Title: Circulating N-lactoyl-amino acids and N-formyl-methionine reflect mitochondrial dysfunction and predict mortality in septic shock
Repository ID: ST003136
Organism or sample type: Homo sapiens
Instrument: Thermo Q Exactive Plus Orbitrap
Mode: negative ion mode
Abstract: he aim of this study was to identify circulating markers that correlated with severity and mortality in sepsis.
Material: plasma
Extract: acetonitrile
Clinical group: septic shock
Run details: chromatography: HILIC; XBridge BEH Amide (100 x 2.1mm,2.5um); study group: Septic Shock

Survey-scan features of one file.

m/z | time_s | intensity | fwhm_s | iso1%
224.062 | 87 | 8.3e7 | 5 | 21
297.244 | 87 | 8.4e6 | 5 | 16
197.155 | 87 | 6.8e6 | 5 | 10
225.060 | 87 | 6.3e6 | 5 | 22
187.007 | 87 | 4.3e6 | 5 | -
188.986 | 87 | 3.8e6 | 5 | -
299.259 | 87 | 3.8e6 | 5 | 18
237.150 | 87 | 3.5e6 | 4 | 13
276.001 | 87 | 3.2e6 | 6 | -
230.997 | 87 | 2.1e6 | 5 | -
246.008 | 87 | 2.0e6 | 5 | -
269.212 | 87 | 1.8e6 | 5 | 15
218.997 | 87 | 1.7e6 | 4 | -
231.052 | 87 | 1.4e6 | 5 | -
230.013 | 89 | 1.2e8 | 7 | 8
159.118 | 90 | 2.5e7 | 6 | 13
250.014 | 90 | 8.1e6 | 6 | 5
225.070 | 90 | 6.6e6 | 7 | 22
195.139 | 90 | 2.0e6 | 7 | 10
864.576 | 90 | 1.4e6 | 6 | 53
205.123 | 91 | 3.0e7 | 7 | 15
421.224 | 91 | 2.0e7 | 6 | 25
260.024 | 91 | 1.1e7 | 7 | 9
171.139 | 91 | 7.0e6 | 6 | 11
376.188 | 91 | 6.5e6 | 6 | 20
331.192 | 91 | 2.6e6 | 6 | 26
840.576 | 91 | 2.3e6 | 6 | 48
115.040 | 91 | 2.2e6 | 8 | 7
181.992 | 91 | 2.0e6 | 7 | -
193.123 | 91 | 2.0e6 | 7 | 14
480.279 | 91 | 1.7e6 | 7 | 26
404.208 | 91 | 1.6e6 | 6 | 21
271.228 | 91 | 1.6e6 | 9 | 22
241.181 | 91 | 1.6e6 | 12 | -
476.248 | 91 | 1.6e6 | 6 | 28
183.139 | 91 | 1.5e6 | 6 | -
293.176 | 92 | 7.3e6 | 7 | 18
137.024 | 92 | 5.8e6 | 7 | 8
101.061 | 92 | 3.9e6 | 28 | -
239.165 | 92 | 1.6e6 | 6 | 19
842.591 | 92 | 1.5e6 | 6 | 44
230.078 | 93 | 5.4e7 | 7 | 9
150.056 | 93 | 4.6e7 | 6 | 9
126.031 | 93 | 3.6e7 | 7 | 5
170.057 | 93 | 1.7e7 | 7 | 6
169.123 | 93 | 7.8e6 | 7 | 10
816.576 | 93 | 6.0e6 | 8 | 48
140.047 | 93 | 5.6e6 | 7 | 6
844.607 | 93 | 1.6e6 | 8 | 41
766.539 | 93 | 1.5e6 | 6 | 45
213.063 | 93 | 1.4e6 | 7 | -
157.102 | 93 | 1.4e6 | 7 | 13
157.123 | 94 | 3.8e6 | 6 | 9
818.591 | 94 | 3.6e6 | 8 | 44
223.098 | 94 | 2.3e6 | 8 | 12
279.614 | 95 | 1.2e7 | 7 | 32
167.035 | 95 | 8.2e6 | 6 | 9
232.059 | 95 | 4.2e6 | 7 | 24
165.092 | 97 | 6.9e6 | 6 | 11
187.134 | 97 | 5.2e6 | 7 | 9
213.150 | 97 | 4.4e6 | 5 | 12
194.046 | 97 | 3.7e6 | 6 | 8
148.041 | 97 | 3.4e6 | 5 | 9
185.118 | 97 | 3.2e6 | 6 | 12
313.239 | 97 | 2.8e6 | 7 | 19
167.108 | 97 | 2.8e6 | 6 | 10
315.254 | 97 | 1.9e6 | 5 | 20
215.165 | 97 | 1.9e6 | 7 | 11
445.191 | 97 | 1.7e6 | 10 | 27
222.029 | 97 | 1.5e6 | 3 | -
383.172 | 98 | 3.1e7 | 5 | 21
143.108 | 98 | 3.0e7 | 5 | 8
186.052 | 98 | 4.8e6 | 5 | -
280.622 | 98 | 3.7e6 | 5 | 30
112.015 | 98 | 3.6e6 | 5 | -
453.177 | 98 | 3.5e6 | 5 | 24
443.175 | 98 | 3.3e6 | 5 | 22
246.073 | 98 | 3.2e6 | 5 | -
311.223 | 98 | 2.9e6 | 5 | 18
266.607 | 98 | 1.3e6 | 5 | 21
498.290 | 99 | 1.7e7 | 6 | 29
182.046 | 99 | 1.7e7 | 10 | 9
153.056 | 99 | 5.1e6 | 7 | 7
316.115 | 99 | 1.4e6 | 6 | -
129.056 | 100 | 7.1e7 | 14 | 7
423.239 | 100 | 3.9e6 | 7 | 27
175.025 | 100 | 1.7e6 | 8 | 8
519.224 | 100 | 1.5e6 | 7 | 27
381.156 | 102 | 1.7e7 | 6 | 21
254.623 | 102 | 3.9e6 | 6 | 31
516.157 | 104 | 6.2e7 | 6 | 27
233.039 | 104 | 1.1e7 | 6 | 12
330.092 | 104 | 9.7e6 | 6 | 16
472.166 | 104 | 3.4e6 | 6 | 20
579.152 | 104 | 2.5e6 | 7 | 27
444.152 | 104 | 1.4e6 | 6 | 25
554.346 | 105 | 1.7e6 | 6 | 28
328.162 | 105 | 1.6e6 | 6 | 40
87.009 | 106 | 3.2e6 | 4 | -
179.058 | 109 | 6.5e6 | 12 | 8
129.031 | 109 | 2.9e6 | 9 | 4
498.290 | 111 | 1.2e7 | 9 | 29
416.157 | 111 | 5.6e6 | 8 | 20
263.023 | 111 | 3.6e6 | 13 | 10
114.020 | 111 | 1.6e6 | 11 | 5
211.084 | 112 | 1.6e6 | 12 | 8
468.188 | 114 | 1.9e6 | 8 | 25
115.040 | 115 | 1.4e7 | 16 | 6
205.044 | 115 | 3.4e6 | 16 | 10
374.082 | 115 | 2.1e6 | 30 | 16
653.214 | 120 | 8.6e6 | 13 | 34
301.041 | 120 | 2.2e6 | 21 | -
115.076 | 120 | 1.8e6 | 15 | -
299.046 | 121 | 4.9e7 | 21 | -
255.056 | 121 | 1.4e7 | 21 | 10
599.099 | 121 | 1.0e7 | 16 | 25
138.056 | 121 | 1.9e6 | 21 | 9
78.919 | 123 | 2.2e6 | 3 | -
165.056 | 125 | 1.2e7 | 20 | 10
300.049 | 125 | 5.2e6 | 21 | -
151.040 | 125 | 2.3e6 | 21 | 10
380.970 | 127 | 3.1e6 | 14 | 12
134.069 | 127 | 1.4e6 | 5 | -
80.917 | 128 | 6.9e6 | 5 | -
78.919 | 128 | 6.0e6 | 6 | -
378.972 | 130 | 3.0e6 | 14 | 12
159.103 | 130 | 1.6e6 | 24 | -
80.917 | 132 | 7.8e6 | 7 | -
179.997 | 132 | 2.1e6 | 12 | 5
211.073 | 134 | 2.2e6 | 10 | 20
433.087 | 135 | 2.4e7 | 16 | 20
221.118 | 135 | 2.2e7 | 19 | 15
80.917 | 135 | 7.1e6 | 7 | -
177.128 | 135 | 5.7e6 | 20 | -
151.051 | 135 | 3.5e6 | 12 | 8
461.218 | 135 | 2.4e6 | 31 | 32
373.177 | 135 | 1.9e6 | 10 | 22
121.030 | 135 | 1.7e6 | 19 | 8
353.161 | 136 | 1.1e8 | 30 | 20
111.020 | 136 | 2.3e6 | 12 | 8
254.623 | 136 | 2.1e6 | 23 | -
107.050 | 136 | 2.1e6 | 15 | 4
101.025 | 136 | 1.9e6 | 16 | 6
133.066 | 137 | 2.2e7 | 19 | 10
117.071 | 139 | 1.0e7 | 19 | 10
707.329 | 140 | 8.7e6 | 8 | 40
420.158 | 140 | 7.3e6 | 13 | 20
360.137 | 140 | 1.9e6 | 13 | 21
131.071 | 142 | 2.6e7 | 18 | 7
204.067 | 143 | 3.9e6 | 20 | 13
197.068 | 146 | 1.9e6 | 9 | 8
141.017 | 147 | 2.4e6 | 62 | -
578.246 | 149 | 3.0e6 | 50 | -
115.040 | 152 | 1.4e6 | 14 | 6
287.612 | 153 | 7.4e6 | 9 | 29
236.093 | 153 | 4.4e6 | 16 | 15
165.042 | 153 | 2.0e6 | 11 | 9
192.067 | 153 | 1.9e6 | 12 | 15
512.269 | 153 | 1.8e6 | 9 | -
87.009 | 154 | 6.7e6 | 4 | -
206.082 | 154 | 2.0e6 | 12 | 11
328.162 | 154 | 1.9e6 | 16 | 36
233.057 | 154 | 1.4e6 | 13 | 10
369.156 | 155 | 1.3e7 | 20 | 21
448.307 | 155 | 8.5e6 | 18 | 30
268.029 | 155 | 1.9e6 | 11 | 11
488.125 | 155 | 1.5e6 | 11 | 18
600.228 | 155 | 1.4e6 | 15 | 32
288.620 | 156 | 2.2e8 | 11 | 31
514.285 | 156 | 7.3e7 | 14 | 29
399.166 | 156 | 2.0e7 | 20 | 21
289.618 | 156 | 1.6e7 | 9 | 32
389.092 | 156 | 3.7e6 | 13 | 19
295.028 | 156 | 1.8e6 | 16 | 17
202.109 | 156 | 1.6e6 | 13 | 11
513.276 | 156 | 1.5e6 | 9 | 58
88.012 | 156 | 1.5e6 | 5 | -
411.670 | 157 | 1.1e7 | 8 | 43
245.083 | 157 | 1.5e6 | 19 | -
149.028 | 159 | 3.5e6 | 13 | 6
245.093 | 160 | 2.0e8 | 24 | 14
87.009 | 160 | 6.5e7 | 15 | 3
491.194 | 160 | 2.3e7 | 20 | 30
246.091 | 160 | 1.7e6 | 24 | -
203.083 | 160 | 1.6e6 | 24 | 13
131.071 | 160 | 1.5e6 | 6 | -
90.019 | 161 | 1.4e7 | 13 | -
210.044 | 164 | 1.5e6 | 20 | -
88.012 | 168 | 1.8e6 | 12 | -
117.056 | 169 | 5.4e7 | 23 | -
221.067 | 169 | 1.7e6 | 10 | 10
381.156 | 170 | 2.7e6 | 26 | 21
87.009 | 174 | 4.7e7 | 13 | -
118.059 | 174 | 3.1e6 | 23 | 13
144.045 | 175 | 3.9e6 | 15 | -
424.152 | 176 | 1.5e6 | 12 | 25
90.019 | 177 | 8.1e6 | 12 | -
246.044 | 178 | 2.3e6 | 13 | 11
151.061 | 178 | 1.4e6 | 11 | 6
181.051 | 181 | 1.8e7 | 6 | -
141.017 | 187 | 3.1e6 | 29 | 4
94.925 | 190 | 1.6e6 | 5 | -
191.020 | 191 | 5.9e6 | 27 | 7
220.065 | 191 | 1.7e6 | 8 | -
129.019 | 193 | 4.7e6 | 28 | 7
197.068 | 193 | 1.8e6 | 9 | 8
188.035 | 194 | 5.9e7 | 8 | 11
279.039 | 194 | 3.6e7 | 8 | 9
172.008 | 194 | 1.7e7 | 12 | 7
144.045 | 194 | 1.3e7 | 8 | 9
92.928 | 194 | 3.9e6 | 7 | -
134.895 | 194 | 2.5e6 | 19 | -
178.051 | 195 | 9.9e7 | 12 | 10
245.093 | 195 | 2.7e7 | 12 | 13
177.023 | 195 | 5.4e6 | 13 | 6
214.028 | 195 | 3.3e6 | 9 | 10
134.061 | 195 | 3.1e6 | 12 | 7
238.049 | 195 | 1.9e6 | 9 | 8
112.052 | 196 | 6.7e7 | 10 | 4
353.161 | 196 | 2.2e6 | 13 | 22
281.070 | 196 | 2.2e6 | 9 | 12
243.063 | 198 | 5.1e6 | 13 | 9
92.928 | 198 | 5.0e6 | 5 | -
334.118 | 198 | 1.7e6 | 8 | 15
239.093 | 198 | 1.6e6 | 12 | 13
433.127 | 200 | 1.5e7 | 10 | 21
148.028 | 200 | 1.3e7 | 8 | 4
193.062 | 200 | 8.4e6 | 9 | 10
217.027 | 200 | 4.0e6 | 9 | 9
188.093 | 200 | 2.5e6 | 13 | 8
255.135 | 200 | 2.0e6 | 16 | 12
162.023 | 200 | 1.9e6 | 10 | -
204.034 | 200 | 1.5e6 | 8 | -
181.051 | 201 | 2.1e8 | 9 | 10
397.151 | 201 | 3.8e7 | 12 | 21
175.025 | 201 | 8.1e6 | 16 | 7
197.046 | 201 | 4.3e6 | 10 | 11
94.925 | 201 | 4.0e6 | 26 | -
113.024 | 201 | 3.9e6 | 16 | 5
135.045 | 201 | 3.3e6 | 10 | 10
163.040 | 201 | 3.2e6 | 10 | 9
528.264 | 201 | 2.9e6 | 8 | 32
164.058 | 201 | 2.5e6 | 8 | 6
261.088 | 201 | 2.3e6 | 13 | 15
121.029 | 201 | 2.1e6 | 15 | 7
176.039 | 201 | 2.0e6 | 13 | 10
443.257 | 201 | 1.7e6 | 15 | 29
249.088 | 201 | 1.7e6 | 13 | 13
477.104 | 201 | 1.7e6 | 19 | 24
281.055 | 204 | 2.0e7 | 9 | 10
157.037 | 208 | 4.8e6 | 9 | 5
124.991 | 214 | 2.3e6 | 7 | -
180.053 | 216 | 3.9e6 | 8 | 5
262.621 | 216 | 2.0e6 | 6 | -
263.628 | 217 | 1.6e7 | 6 | 29
528.264 | 217 | 9.5e6 | 6 | 29
243.135 | 217 | 6.1e6 | 6 | 11
103.040 | 217 | 2.4e6 | 7 | -
241.120 | 218 | 7.7e6 | 8 | 12
252.088 | 218 | 3.1e6 | 7 | 12
263.104 | 221 | 5.0e8 | 5 | 14
145.062 | 221 | 2.0e7 | 5 | 5
299.081 | 221 | 1.0e7 | 5 | 14
296.617 | 221 | 2.5e6 | 6 | 29
127.051 | 221 | 2.5e6 | 5 | -
150.056 | 221 | 1.6e6 | 6 | -
128.035 | 221 | 1.6e6 | 7 | -
283.083 | 222 | 5.5e7 | 6 | 14
182.028 | 222 | 3.3e7 | 7 | 8
103.040 | 222 | 2.7e7 | 3 | 7
196.029 | 222 | 3.0e6 | 7 | -
166.018 | 222 | 2.9e6 | 8 | 5
102.020 | 222 | 2.2e6 | 7 | -
319.059 | 222 | 2.0e6 | 7 | 18
399.166 | 222 | 1.5e6 | 6 | 19
255.233 | 222 | 1.4e6 | 23 | 16
124.991 | 223 | 6.1e7 | 6 | 2
311.071 | 223 | 4.5e7 | 7 | 14
106.059 | 223 | 1.8e7 | 3 | 4
162.023 | 223 | 1.3e7 | 6 | 6
215.073 | 223 | 1.1e7 | 6 | 10
218.092 | 223 | 7.8e6 | 6 | 7
89.025 | 223 | 4.4e6 | 19 | -
313.093 | 223 | 4.4e6 | 6 | 16
222.077 | 223 | 3.8e6 | 6 | 11
92.035 | 223 | 2.6e6 | 18 | -
214.077 | 223 | 2.4e6 | 6 | -
196.048 | 223 | 2.1e6 | 6 | -
217.096 | 223 | 1.7e6 | 5 | -
221.111 | 223 | 1.6e6 | 5 | -
273.008 | 223 | 1.6e6 | 7 | -
263.022 | 223 | 1.5e6 | 6 | -
336.160 | 223 | 1.4e6 | 7 | 40
103.040 | 224 | 4.9e7 | 5 | 4
197.068 | 224 | 4.3e6 | 12 | 8
300.040 | 224 | 3.8e6 | 8 | 9
195.033 | 224 | 3.7e6 | 7 | 5
75.009 | 224 | 1.9e6 | 16 | -
275.023 | 224 | 1.7e6 | 6 | 11
73.030 | 224 | 1.4e6 | 8 | -
139.007 | 225 | 1.0e7 | 6 | -
180.034 | 225 | 2.4e6 | 6 | -
253.083 | 225 | 1.7e6 | 5 | -
321.156 | 225 | 1.5e6 | 6 | 14
194.046 | 226 | 8.0e7 | 6 | 9
278.027 | 226 | 6.9e6 | 6 | 23
262.014 | 226 | 6.3e6 | 6 | 24
92.928 | 226 | 5.8e6 | 19 | -
345.156 | 226 | 5.2e6 | 7 | 18
100.004 | 226 | 4.4e6 | 6 | -
237.077 | 226 | 4.1e6 | 6 | 11
94.925 | 226 | 3.8e6 | 18 | -
230.023 | 226 | 2.8e6 | 6 | 11
230.997 | 226 | 2.4e6 | 5 | -
225.025 | 226 | 2.2e6 | 8 | -
464.303 | 228 | 4.3e7 | 6 | 28
500.279 | 228 | 4.1e6 | 6 | 32
557.061 | 228 | 3.1e6 | 6 | 28
93.035 | 228 | 1.8e6 | 7 | -
525.035 | 228 | 1.7e6 | 6 | 27
233.084 | 228 | 1.4e6 | 7 | 17
216.981 | 229 | 2.7e7 | 6 | 7
299.078 | 229 | 8.8e6 | 7 | 14
320.102 | 229 | 2.1e6 | 7 | 13
158.119 | 230 | 2.7e7 | 7 | 9
134.895 | 230 | 6.7e6 | 9 | -
262.039 | 230 | 2.4e6 | 6 | 8
136.892 | 230 | 2.1e6 | 8 | -
100.023 | 230 | 1.4e6 | 6 | -
195.053 | 231 | 2.5e7 | 6 | 8
246.992 | 231 | 6.3e6 | 6 | 7
307.119 | 231 | 5.6e6 | 6 | 17
344.049 | 231 | 2.7e6 | 6 | 11
336.073 | 231 | 1.8e6 | 6 | 17
159.103 | 231 | 1.6e6 | 6 | -
429.083 | 231 | 1.5e6 | 6 | 24
269.067 | 232 | 3.2e7 | 6 | 13
298.043 | 232 | 2.0e6 | 7 | 19
305.044 | 232 | 1.9e6 | 6 | 12
308.078 | 234 | 4.1e6 | 7 | 14
117.056 | 235 | 3.9e6 | 6 | 5
133.051 | 235 | 2.6e6 | 7 | 5
287.054 | 236 | 1.5e6 | 17 | 11
160.062 | 238 | 4.7e6 | 6 | 6
141.017 | 241 | 3.9e6 | 19 | 5
407.132 | 241 | 2.2e6 | 5 | 18
300.040 | 242 | 4.0e6 | 6 | 8
203.083 | 243 | 2.2e7 | 6 | 12
111.020 | 245 | 2.2e6 | 7 | -
188.056 | 245 | 2.1e6 | 7 | -
155.010 | 245 | 2.0e6 | 7 | 8
541.265 | 245 | 1.4e6 | 6 | -
165.019 | 245 | 1.4e6 | 6 | -
349.017 | 246 | 2.1e6 | 5 | -
92.035 | 247 | 1.2e8 | 5 | -
164.072 | 247 | 7.6e7 | 8 | 0
89.027 | 247 | 2.2e7 | 7 | -
165.075 | 247 | 6.8e6 | 8 | 4
89.029 | 247 | 4.8e6 | 5 | -
89.029 | 247 | 3.2e6 | 10 | -
274.003 | 247 | 3.1e6 | 6 | -
215.033 | 247 | 2.5e6 | 7 | 6
196.048 | 247 | 2.5e6 | 6 | 7
199.038 | 247 | 2.1e6 | 8 | -
147.045 | 247 | 1.5e6 | 7 | 11
261.079 | 247 | 1.5e6 | 7 | -
223.082 | 247 | 1.4e6 | 7 | -
261.007 | 248 | 3.0e6 | 6 | 11
207.078 | 248 | 1.6e6 | 7 | -
89.025 | 249 | 1.6e9 | 8 | 3
92.035 | 249 | 1.7e8 | 7 | 0
187.042 | 249 | 1.0e8 | 10 | 7
90.028 | 249 | 5.6e7 | 5 | -
186.046 | 249 | 2.6e7 | 10 | 9
190.052 | 249 | 1.7e7 | 10 | 4
87.009 | 249 | 5.2e6 | 7 | -
179.056 | 249 | 4.6e6 | 7 | 7
189.056 | 249 | 4.6e6 | 10 | -
279.099 | 249 | 1.6e6 | 5 | -
115.020 | 249 | 1.5e6 | 13 | -
89.025 | 250 | 1.6e9 | 8 | 3
92.035 | 250 | 1.7e8 | 6 | 0
201.038 | 250 | 4.0e6 | 10 | 7
71.014 | 250 | 2.2e6 | 8 | -
105.047 | 251 | 9.3e6 | 6 | -
221.012 | 251 | 6.1e6 | 10 | 6
397.150 | 251 | 5.3e6 | 8 | 27
197.808 | 251 | 3.7e6 | 7 | -
293.034 | 251 | 3.4e6 | 7 | -
195.811 | 251 | 2.6e6 | 7 | -
199.805 | 251 | 1.7e6 | 9 | -
88.997 | 253 | 6.7e6 | 12 | -
280.070 | 253 | 1.7e6 | 6 | 8
244.094 | 253 | 1.4e6 | 6 | -
189.041 | 255 | 3.1e7 | 6 | 7
103.040 | 255 | 1.5e7 | 8 | 4
190.072 | 255 | 3.4e6 | 6 | 8
287.058 | 255 | 2.3e6 | 6 | 12
269.055 | 255 | 2.1e6 | 7 | 11
130.087 | 256 | 7.4e7 | 7 | 7
